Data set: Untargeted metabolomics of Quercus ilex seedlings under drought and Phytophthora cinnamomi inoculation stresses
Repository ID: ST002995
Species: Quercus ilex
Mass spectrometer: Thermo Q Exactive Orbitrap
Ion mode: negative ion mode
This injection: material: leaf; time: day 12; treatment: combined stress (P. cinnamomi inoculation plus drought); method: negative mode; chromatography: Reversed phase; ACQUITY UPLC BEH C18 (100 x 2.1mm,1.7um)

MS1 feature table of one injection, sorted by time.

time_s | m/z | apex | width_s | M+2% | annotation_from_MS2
4 | 96.970 | 6.8e7 | 7 | - |
4 | 164.957 | 8.9e6 | 11 | - |
4 | 235.926 | 8.1e6 | 23 | - |
4 | 241.892 | 6.7e6 | 22 | - |
4 | 207.931 | 6.0e6 | 23 | - |
10 | 96.970 | 6.1e7 | 3 | - |
12 | 164.957 | 9.0e6 | 10 | - |
13 | 112.985 | 2.8e8 | 10 | - |
13 | 96.970 | 7.1e7 | 12 | - |
13 | 116.928 | 1.7e7 | 12 | - |
13 | 78.959 | 6.1e6 | 8 | - |
19 | 78.959 | 5.7e6 | 3 | - |
21 | 78.959 | 5.1e6 | 3 | - |
23 | 210.950 | 1.2e7 | 2 | - |
23 | 164.944 | 4.4e6 | 3 | - |
23 | 178.978 | 8.0e6 | 5 | 2 |
24 | 272.959 | 2.3e8 | 3 | 27 |
24 | 158.978 | 1.7e8 | 3 | 14 |
24 | 386.939 | 4.6e7 | 3 | - |
24 | 288.936 | 2.9e7 | 3 | 12 |
24 | 174.956 | 2.6e7 | 3 | 2 |
24 | 159.979 | 2.1e7 | 3 | 4 |
24 | 130.984 | 1.7e7 | 3 | 14 |
24 | 303.912 | 1.0e7 | 3 | - |
24 | 244.964 | 9.2e6 | 3 | - |
24 | 340.946 | 9.0e6 | 3 | 26 |
24 | 114.988 | 5.9e6 | 3 | 17 |
26 | 226.966 | 2.0e7 | 2 | 15 |
26 | 180.973 | 8.2e6 | 3 | - |
27 | 225.061 | 2.8e8 | 4 | 2 |
27 | 112.986 | 2.2e8 | 4 | - |
27 | 293.049 | 4.5e7 | 2 | - |
27 | 180.931 | 6.2e6 | 3 | - |
28 | 215.033 | 1.3e9 | 2 | 32 |
28 | 277.033 | 4.5e8 | 2 | - | C6H14O10P-
28 | 195.051 | 3.4e8 | 2 | - |
28 | 146.046 | 1.8e8 | 2 | - | C5H8NO4-
28 | 199.038 | 1.6e8 | 2 | - |
28 | 201.035 | 5.1e7 | 2 | - |
28 | 128.035 | 9.2e6 | 4 | - |
28 | 275.054 | 8.1e6 | 2 | - |
28 | 253.056 | 7.5e6 | 2 | - |
28 | 259.022 | 6.6e6 | 2 | - |
28 | 229.023 | 5.6e6 | 2 | - |
28 | 116.928 | 4.7e6 | 4 | - |
29 | 165.040 | 1.4e9 | 3 | 1 | C5H9O6-
29 | 209.067 | 4.1e8 | 6 | 1 | C7H13O7-
29 | 96.960 | 2.3e8 | 2 | - |
29 | 179.056 | 2.2e8 | 6 | 1 |
29 | 237.061 | 2.1e8 | 3 | - | C8H13O8-
29 | 209.030 | 1.1e8 | 3 | - | Mucic acid, C6H10O8 [M-H]-
29 | 193.035 | 7.8e7 | 3 | - | C6H9O7-
29 | 168.981 | 6.1e7 | 2 | - |
29 | 89.024 | 5.0e7 | 3 | - |
29 | 423.091 | 4.5e7 | 3 | - |
29 | 101.024 | 2.6e7 | 4 | - |
29 | 327.093 | 2.3e7 | 2 | - |
29 | 163.061 | 2.1e7 | 3 | - |
29 | 119.035 | 2.0e7 | 5 | - |
29 | 124.991 | 1.8e7 | 2 | - |
29 | 317.054 | 1.7e7 | 3 | - |
29 | 143.035 | 1.7e7 | 4 | - |
29 | 98.956 | 1.5e7 | 3 | - |
29 | 423.081 | 1.5e7 | 2 | - |
29 | 239.077 | 1.4e7 | 3 | - |
29 | 105.019 | 9.4e6 | 6 | - |
29 | 131.035 | 8.7e6 | 5 | - |
29 | 263.017 | 8.5e6 | 2 | - |
29 | 218.067 | 7.4e6 | 4 | - |
29 | 355.087 | 6.8e6 | 3 | - |
29 | 335.038 | 6.8e6 | 2 | - |
29 | 176.936 | 6.6e6 | 4 | - |
29 | 278.981 | 5.5e6 | 4 | - |
29 | 307.034 | 4.9e6 | 3 | - |
29 | 283.049 | 4.8e6 | 4 | - |
30 | 371.119 | 2.2e8 | 3 | - | C13H23O12-
30 | 267.072 | 1.4e8 | 2 | - | C9H15O9-
30 | 223.046 | 1.2e8 | 3 | 2 | C7H11O8-
30 | 379.105 | 9.0e7 | 2 | - |
30 | 161.045 | 6.7e7 | 8 | - |
30 | 135.030 | 4.8e7 | 3 | - |
30 | 365.089 | 4.7e7 | 3 | - |
30 | 439.086 | 4.5e7 | 3 | - |
30 | 357.103 | 4.1e7 | 3 | - |
30 | 207.051 | 3.5e7 | 8 | - |
30 | 377.085 | 2.5e7 | 2 | - |
30 | 262.057 | 2.5e7 | 2 | - |
30 | 221.030 | 1.5e7 | 3 | - |
30 | 129.019 | 1.3e7 | 3 | - |
30 | 364.093 | 1.2e7 | 3 | - |
30 | 387.114 | 1.2e7 | 2 | - |
30 | 85.029 | 7.3e6 | 3 | - |
30 | 341.108 | 5.8e6 | 5 | - |
30 | 440.078 | 4.4e6 | 2 | - |
30 | 151.061 | 4.4e6 | 4 | - |
30 | 191.056 | 3.2e9 | 4 | 1 |
30 | 383.119 | 1.5e9 | 2 | 3 | C14H23O12-
30 | 391.105 | 4.8e8 | 2 | 3 |
30 | 289.033 | 2.1e8 | 6 | - |
30 | 390.109 | 1.2e8 | 2 | - |
30 | 205.035 | 7.0e7 | 3 | - | C7H9O7-
30 | 152.986 | 1.3e7 | 3 | - |
30 | 147.030 | 1.1e7 | 6 | - |
30 | 71.014 | 1.1e7 | 6 | - |
30 | 355.124 | 6.5e6 | 3 | - |
30 | 353.108 | 5.8e6 | 3 | - |
30 | 291.037 | 5.0e6 | 6 | - |
31 | 305.049 | 1.5e7 | 5 | 15 | C9H12F3O8-
31 | 177.040 | 9.7e6 | 6 | - |
31 | 349.094 | 8.9e6 | 3 | - |
31 | 163.025 | 5.6e6 | 4 | - |
31 | 165.077 | 4.6e6 | 4 | - |
31 | 513.145 | 4.5e6 | 4 | - |
32 | 133.014 | 7.8e8 | 7 | - |
32 | 333.063 | 1.0e8 | 4 | 2 |
32 | 317.064 | 7.1e7 | 4 | 2 |
32 | 115.004 | 6.0e7 | 7 | 1 | C4H3O4-
32 | 332.067 | 2.7e7 | 4 | - |
32 | 173.009 | 2.4e7 | 4 | - | C6H5O6-
32 | 149.045 | 1.9e7 | 8 | - |
32 | 325.077 | 1.6e7 | 5 | - | C11H17O11-
32 | 355.030 | 6.6e6 | 3 | - |
32 | 289.024 | 6.1e7 | 5 | 5 |
32 | 125.001 | 2.9e7 | 4 | 9 |
32 | 101.024 | 1.3e7 | 6 | - |
32 | 135.018 | 9.2e6 | 7 | - |
32 | 647.203 | 4.8e6 | 4 | - |
33 | 290.981 | 1.2e7 | 5 | - |
33 | 113.989 | 5.0e6 | 4 | - |
34 | 78.959 | 5.7e6 | 8 | - |
34 | 196.895 | 5.6e6 | 5 | - |
34 | 448.031 | 5.0e6 | 6 | - |
34 | 405.101 | 4.7e6 | 4 | - |
35 | 347.059 | 6.3e6 | 5 | - |
35 | 389.989 | 4.4e6 | 5 | - |
35 | 96.969 | 4.4e7 | 4 | - |
35 | 230.991 | 6.0e6 | 9 | - | C4H8O9P-
36 | 116.928 | 7.2e6 | 8 | - |
37 | 275.022 | 2.4e7 | 9 | - |
37 | 274.025 | 5.8e6 | 9 | 38 |
39 | 331.947 | 8.0e6 | 6 | - |
39 | 289.017 | 7.3e6 | 6 | - |
39 | 321.082 | 5.6e6 | 7 | - |
40 | 112.985 | 4.7e8 | 10 | - |
40 | 226.978 | 1.4e7 | 6 | - | C4HF6O4-
40 | 173.045 | 5.7e6 | 8 | - | C7H9O5-
40 | 78.959 | 4.9e6 | 3 | - |
42 | 219.051 | 8.7e6 | 24 | - | C8H11O7-
43 | 116.928 | 1.0e7 | 5 | - |
43 | 96.970 | 5.9e7 | 6 | - |
43 | 78.959 | 5.2e6 | 8 | - |
46 | 116.928 | 1.0e7 | 16 | - |
51 | 605.193 | 6.2e6 | 3 | - |
51 | 78.959 | 4.4e6 | 6 | - |
52 | 481.062 | 2.6e7 | 13 | - | C20H17O14-
53 | 191.020 | 1.9e8 | 7 | 1 | Citric acid, C6H8O7 [M-H]-
54 | 111.009 | 6.1e6 | 7 | - | C5H3O3-
56 | 96.970 | 4.7e7 | 6 | - |
56 | 128.035 | 3.2e7 | 7 | - | C5H6NO3-
57 | 482.066 | 5.9e6 | 13 | - |
58 | 112.986 | 2.7e8 | 3 | - |
58 | 128.035 | 4.3e7 | 2 | 1 | C5H6NO3-
61 | 112.986 | 2.3e8 | 6 | - |
64 | 117.019 | 4.9e7 | 10 | 1 |
64 | 187.025 | 4.5e6 | 11 | - | C7H7O6-
67 | 112.986 | 2.1e8 | 4 | - |
69 | 253.093 | 4.9e6 | 7 | - |
70 | 532.049 | 1.4e7 | 8 | - |
71 | 283.007 | 5.1e6 | 8 | - |
72 | 161.045 | 5.0e6 | 48 | - |
76 | 169.014 | 4.4e7 | 8 | - |
78 | 550.032 | 4.3e7 | 5 | - |
80 | 133.051 | 9.3e6 | 8 | - |
80 | 200.056 | 6.2e6 | 12 | - | C8H10NO5-
80 | 466.028 | 5.6e6 | 5 | - |
83 | 686.066 | 6.1e7 | 5 | - |
83 | 735.054 | 9.3e6 | 6 | - |
83 | 295.103 | 4.9e6 | 12 | - | C11H19O9-
86 | 783.069 | 8.7e6 | 4 | 14 |
86 | 391.031 | 6.6e6 | 4 | - |
87 | 647.204 | 1.5e7 | 4 | 7 |
91 | 343.067 | 8.5e6 | 5 | 2 |
92 | 96.970 | 4.8e7 | 5 | - |
93 | 113.989 | 5.3e6 | 27 | - |
93 | 78.959 | 4.4e6 | 12 | - |
99 | 466.029 | 3.8e7 | 5 | - |
99 | 933.064 | 5.8e6 | 4 | 14 |
101 | 116.928 | 8.2e6 | 18 | - |
103 | 113.989 | 5.3e6 | 10 | - |
103 | 78.959 | 4.5e6 | 9 | - |
108 | 783.069 | 1.4e7 | 6 | 11 |
108 | 391.031 | 7.6e6 | 6 | - |
108 | 536.070 | 5.9e6 | 7 | - |
111 | 78.959 | 4.5e6 | 5 | - |
113 | 96.970 | 5.5e7 | 18 | - |
113 | 91.004 | 6.1e6 | 206 | - |
114 | 112.986 | 2.5e8 | 53 | - |
116 | 96.970 | 5.8e7 | 14 | - |
116 | 116.928 | 9.6e6 | 20 | - |
116 | 78.959 | 5.1e6 | 8 | - |
